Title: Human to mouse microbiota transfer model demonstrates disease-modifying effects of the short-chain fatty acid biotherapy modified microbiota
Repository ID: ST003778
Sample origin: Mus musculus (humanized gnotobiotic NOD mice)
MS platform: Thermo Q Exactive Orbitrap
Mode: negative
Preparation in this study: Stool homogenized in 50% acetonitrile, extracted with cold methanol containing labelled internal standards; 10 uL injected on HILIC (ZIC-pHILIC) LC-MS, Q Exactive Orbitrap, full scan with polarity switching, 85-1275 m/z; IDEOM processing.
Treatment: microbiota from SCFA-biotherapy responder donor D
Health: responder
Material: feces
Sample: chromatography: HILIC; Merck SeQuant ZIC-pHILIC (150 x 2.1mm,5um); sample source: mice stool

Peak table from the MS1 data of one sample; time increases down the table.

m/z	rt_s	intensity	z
236.0672	866	3.2e5	-
269.0884	866	2.8e5	-
196.0284	867	2.1e6	-
254.0783	867	9.8e5	-
371.1205	867	5.7e5	-
327.1164	867	3.9e5	-
389.0739	868	1.1e6	1
138.0672	868	3.6e5	-
317.0648	868	2.8e5	-
206.0570	869	1.7e6	-
173.0455	869	4.2e5	-
221.0779	869	3.8e5	-
374.1561	870	1.0e6	-
256.0938	870	9.2e5	-
430.1568	870	7.0e5	-
204.0044	870	5.7e5	-
134.8653	870	5.0e5	-
132.8678	870	4.5e5	-
405.1509	870	4.2e5	-
383.0996	870	3.6e5	-
188.0741	870	2.9e5	-
219.0340	870	2.8e5	-
275.0764	870	2.8e5	-
315.0541	870	2.7e5	-
243.0621	871	1.1e6	-
205.0716	871	1.0e6	-
406.0730	871	4.7e5	-
215.0669	871	4.1e5	-
249.0976	871	3.9e5	-
377.0852	871	3.9e5	-
146.0653	871	2.9e5	-
215.0045	871	2.9e5	-
146.0292	871	2.8e5	-
226.0832	871	2.6e5	-
176.0440	871	8.4e5	-
123.0614	871	5.9e5	-
298.1152	871	4.4e5	-
395.0505	871	3.6e5	-
232.0934	871	2.9e5	-
167.0349	871	2.6e5	-
311.0554	872	7.2e5	-
88.0402	872	6.5e5	-
119.0541	872	4.7e5	-
187.0248	872	4.2e5	-
485.1505	872	3.4e5	-
193.5825	872	3.2e5	-
460.1668	872	2.8e5	-
420.1338	872	2.7e5	-
155.0593	872	2.6e5	-
467.1404	873	6.8e5	-
261.0725	873	4.3e5	-
163.0733	873	2.6e5	-
238.0386	874	9.0e5	-
334.1258	874	6.5e5	-
215.1147	874	5.3e5	-
291.1562	874	3.6e5	-
162.0489	874	3.6e5	-
310.1130	874	3.0e5	-
94.9805	875	2.6e6	-
388.1713	875	9.3e5	1
130.0620	875	5.1e5	-
331.1620	875	4.0e5	-
267.1098	875	3.0e5	-
245.0281	875	2.8e5	-
164.0716	876	1.4e6	-
367.1050	876	9.2e5	-
501.1450	876	3.0e5	-
227.0228	877	3.7e5	-
333.7284	878	4.0e5	-
344.1102	878	3.8e5	-
288.0708	878	2.9e5	-
244.0824	879	4.3e5	-
677.2123	879	3.8e5	-
381.0827	879	3.6e5	-
242.0781	879	3.0e5	-
408.1427	879	2.6e5	-
165.0191	880	2.1e6	1
309.1091	880	1.9e6	-
270.0615	880	1.0e6	-
286.1051	880	6.1e5	-
121.0294	880	6.0e5	-
223.1089	880	4.5e5	-
366.1069	880	4.0e5	-
382.1013	880	3.2e5	-
501.0957	881	8.3e5	-
361.1378	881	4.7e5	-
1003.1964	881	4.2e5	1
446.1772	881	3.7e5	-
178.0180	881	2.6e5	-
314.1356	882	1.3e6	-
227.1037	882	1.2e6	-
260.0771	882	9.9e5	-
295.0932	882	9.5e5	-
285.0285	882	8.4e5	-
334.0615	882	3.2e5	-
186.0517	882	3.1e5	-
458.1519	882	2.7e5	-
200.0562	882	1.2e6	-
239.0772	882	5.9e5	-
414.1263	882	4.4e5	-
299.0408	882	3.3e5	-
394.1727	882	3.0e5	-
132.0665	882	2.7e5	-
278.0880	883	7.9e5	-
324.0932	883	5.5e5	-
501.5972	883	3.7e5	-
173.0567	884	2.8e6	1
204.0511	884	1.3e6	1
161.0562	884	1.0e6	-
259.0127	885	4.7e5	-
461.1877	885	2.6e5	-
242.0519	886	1.3e6	-
249.0616	886	7.6e5	-
163.0248	886	3.5e5	-
297.0223	886	2.7e5	-
152.0021	887	8.6e5	-
319.0664	887	5.9e5	-
137.0243	887	4.4e5	-
199.0613	887	3.2e5	-
279.0179	887	2.6e5	-
222.9916	888	1.1e6	-
146.0214	888	7.7e5	-
313.0975	888	5.7e5	-
276.0724	888	5.4e5	-
231.0510	888	4.5e5	-
92.0474	888	3.7e5	-
396.1409	888	3.3e5	-
269.0664	888	3.2e5	-
186.0512	888	3.1e5	-
382.1252	888	3.1e5	-
312.1201	888	2.9e5	-
447.1733	888	2.7e5	-
259.0819	889	6.5e5	-
391.1353	889	5.1e5	-
345.1415	889	4.5e5	-
354.1042	889	4.0e5	-
355.1249	889	3.1e5	-
242.0391	889	3.1e5	-
258.0610	889	2.8e5	-
397.1463	889	2.7e5	-
234.0617	890	2.3e6	-
146.0337	890	2.2e6	-
225.0073	890	1.4e6	-
290.0708	890	1.2e6	1
222.0441	890	1.1e6	-
271.0573	890	1.0e6	-
146.0614	890	9.1e5	-
153.0555	890	6.6e5	-
129.0193	890	4.0e5	-
277.0561	890	3.6e5	-
147.0431	891	1.1e6	-
287.0768	891	8.4e5	-
245.0778	891	6.9e5	-
331.0463	891	4.4e5	-
297.1455	891	4.2e5	-
298.1041	891	4.2e5	-
417.1618	891	3.1e5	-
251.0560	891	2.7e5	-
215.0558	892	2.5e6	-
241.0355	892	2.3e6	-
202.0033	892	1.3e6	-
304.1016	892	1.1e6	-
243.0179	892	8.5e5	-
273.0612	892	8.3e5	-
246.0615	892	8.1e5	-
228.0514	892	6.9e5	-
260.0889	892	6.0e5	-
337.0628	892	5.7e5	-
219.0616	892	2.9e5	-
321.0949	892	2.8e5	-
349.0938	892	2.7e5	-
152.0596	893	2.5e6	-
232.0460	893	1.4e6	1
347.1220	893	1.0e6	-
301.0528	893	9.5e5	-
265.0829	893	7.4e5	-
181.0139	893	7.0e5	-
335.1459	893	6.1e5	-
325.0348	893	5.5e5	-
208.0203	893	5.3e5	-
185.0567	893	5.1e5	-
263.0888	893	4.4e5	-
186.0262	893	4.3e5	-
356.1205	893	4.0e5	-
244.0458	893	3.8e5	-
248.0232	893	3.8e5	-
416.1197	893	3.1e5	-
151.0207	893	3.1e5	-
204.0877	893	2.9e5	-
231.0618	893	2.8e5	-
150.0229	893	1.9e6	2
146.0302	893	1.1e6	-
360.1409	893	5.6e5	-
356.1937	893	5.0e5	-
330.0953	893	4.4e5	-
435.1137	893	3.5e5	-
323.7249	893	3.3e5	3
242.1510	893	3.1e5	-
209.0452	893	3.1e5	-
219.1752	893	3.0e5	-
146.0266	894	2.0e6	-
297.0827	894	1.7e6	-
348.0913	894	1.6e6	-
306.0494	894	1.2e6	-
146.0691	894	9.0e5	-
241.0025	894	8.1e5	-
345.0494	894	5.9e5	-
290.0874	894	5.2e5	-
184.0615	894	4.9e5	-
384.0964	894	4.8e5	-
349.1613	894	2.9e5	-
145.9987	894	2.6e5	-
224.0676	895	1.6e6	-
184.0015	895	1.3e6	-
253.0568	895	4.1e5	-
308.0445	895	3.4e5	-
529.1879	895	3.2e5	-
486.5923	895	3.1e5	-
364.0653	895	2.8e5	-
308.0987	896	1.6e6	-
314.1000	896	6.2e5	-
310.0546	896	4.8e5	-
87.0086	896	4.1e5	-
257.1254	896	3.6e5	-
430.2298	896	3.0e5	-
311.0988	896	3.0e5	-
488.1620	897	7.8e5	-
286.0599	897	7.1e5	-
236.0234	897	6.3e5	-
178.0434	897	5.1e5	-
280.0930	897	5.1e5	-
272.1250	897	4.4e5	-
263.0405	897	4.4e5	-
164.0353	898	4.2e5	-
280.0490	898	3.2e5	-
355.1506	899	5.5e5	-
242.0131	899	5.4e5	-
329.1348	899	3.1e5	-
125.0243	900	3.5e5	-
240.0767	900	3.4e5	-
344.1104	900	3.0e5	-
417.2352	900	2.6e5	-
145.0738	900	2.6e5	-
290.1006	901	1.8e6	1
167.0436	901	1.3e6	-
188.1039	901	6.9e5	-
188.0677	901	6.8e5	-
85.0293	901	3.2e5	-
301.0794	901	3.0e5	-
317.1474	901	2.8e5	-
187.0362	901	2.7e5	-
131.0349	902	2.5e6	-
144.0777	902	1.3e6	-
216.0511	902	1.1e6	-
199.0247	902	7.4e5	-
260.9802	902	6.8e5	-
173.0929	902	4.9e5	-
266.0887	902	4.5e5	-
218.0395	902	4.2e5	-
306.1196	902	3.0e5	-
155.0349	902	2.9e5	-
124.0401	903	2.0e6	-
127.0513	903	1.1e6	-
149.0453	903	9.6e5	-
283.1050	903	6.7e5	-
196.0615	903	6.5e5	-
325.1253	903	2.3e6	1
271.1412	903	1.3e6	1
152.0725	903	9.3e5	-
229.0351	903	5.4e5	-
360.0652	903	5.0e5	-
442.1202	903	4.4e5	-
363.0908	903	3.3e5	-
270.1572	903	3.2e5	-
377.1309	903	3.1e5	-
304.1516	903	2.8e5	-
201.0383	904	7.9e5	-
87.0085	904	5.6e5	-
387.1151	904	4.0e5	-
225.0615	904	3.8e5	-
95.0138	904	3.8e5	-
321.0786	904	2.6e5	-
258.9822	905	6.0e5	-
153.0170	905	5.8e5	-
302.0551	905	4.7e5	-
366.1065	905	3.8e5	-
313.1141	905	3.4e5	-
160.0615	906	2.2e6	1
85.0293	906	3.7e5	-
245.0283	906	2.8e5	-
147.0659	906	2.8e5	-
143.0349	907	2.2e6	-
175.0248	907	1.6e6	-
474.1463	907	8.2e5	-
401.1557	907	5.7e5	-
332.1462	907	5.5e5	-
162.0410	907	4.0e5	-
379.1353	907	2.6e5	-
284.0445	908	1.7e6	-
141.0168	908	1.3e6	-
202.0356	908	1.3e6	-
158.0457	908	1.0e6	-
219.0509	908	4.8e5	-
357.1419	908	4.2e5	-
423.1189	908	3.7e5	-
260.1250	909	1.7e6	1
381.1017	909	5.1e5	-
213.0404	909	4.2e5	-
378.1035	909	4.0e5	-
269.0886	909	3.8e5	-
239.0668	910	5.9e5	-
320.1109	910	3.8e5	-
382.1355	910	3.7e5	-
132.0404	910	3.5e5	-
132.0120	910	3.5e5	-
313.1517	910	3.3e5	-
123.0450	910	3.2e5	-
402.1614	910	3.0e5	-
247.0935	911	2.7e6	1
373.1606	911	8.4e5	-
316.1151	911	6.2e5	-
241.0941	911	5.4e5	-
243.0985	911	4.5e5	-
334.0760	911	4.1e5	-
185.0455	911	3.2e5	-
265.0564	912	2.6e6	1
312.0940	912	1.0e6	1
253.1194	913	2.0e6	1
270.9887	913	8.1e5	-
515.1729	913	4.1e5	-
115.0400	913	3.2e5	-
207.0510	914	6.0e5	-
171.0299	914	4.6e5	-
171.0063	914	4.3e5	-
286.0787	914	3.0e5	-
275.0346	914	2.6e5	-
159.0297	914	1.1e6	-
245.0665	914	6.0e5	-
187.9877	914	5.0e5	-
189.0405	914	4.6e5	-
374.1665	914	3.8e5	-
229.0463	915	8.4e5	1
114.0196	915	5.7e5	-
287.0507	915	4.7e5	-
115.0036	916	1.6e6	-
169.9861	916	1.2e6	-
142.0509	916	1.1e6	-
132.0196	916	5.0e5	-
216.0126	916	3.2e5	-
299.1362	917	1.2e6	1
132.0133	917	5.2e5	-
132.0439	917	4.1e5	-
132.0220	917	3.2e5	-
331.1265	918	5.7e5	-
355.1248	918	2.9e5	-
218.0127	919	1.7e6	-
289.1406	919	3.6e5	-
306.1387	920	5.2e5	-
282.0647	920	4.5e5	-
190.0508	921	4.5e5	-
198.0408	921	3.2e5	-
246.0441	922	1.9e6	-
230.0305	922	1.3e6	1
336.0935	922	6.0e5	-
308.1616	923	1.1e6	-
124.0155	923	4.7e5	-
331.1628	923	4.1e5	-
123.9962	923	3.9e5	-
131.0462	924	8.1e5	-
137.0536	924	6.5e5	-
973.1892	924	5.4e5	-
224.0234	924	1.7e6	-
200.0676	924	6.5e5	-
507.1493	924	6.1e5	-
280.0428	924	6.1e5	-
323.7248	924	5.1e5	3
301.1166	924	4.6e5	-
336.1677	924	4.5e5	-
258.1094	924	3.6e5	-
413.1302	924	3.2e5	-
304.0701	925	9.0e5	-
247.0464	925	6.6e5	-
167.9971	925	4.0e5	-
273.1578	925	3.0e5	-
404.1418	925	2.9e5	-
259.0455	925	2.6e5	-
436.1572	926	6.3e5	-
207.9897	926	5.4e5	-
293.0996	926	4.8e5	-
149.9865	926	3.4e5	-
201.0992	926	3.0e5	-
159.0537	926	2.7e5	-
271.0039	927	7.0e5	-
346.0928	927	3.1e5	-
330.1302	927	2.9e5	-
249.0219	928	1.5e6	-
317.1101	928	1.3e6	-
486.0906	928	1.1e6	2
146.0821	928	8.1e5	-
243.0506	928	7.8e5	-
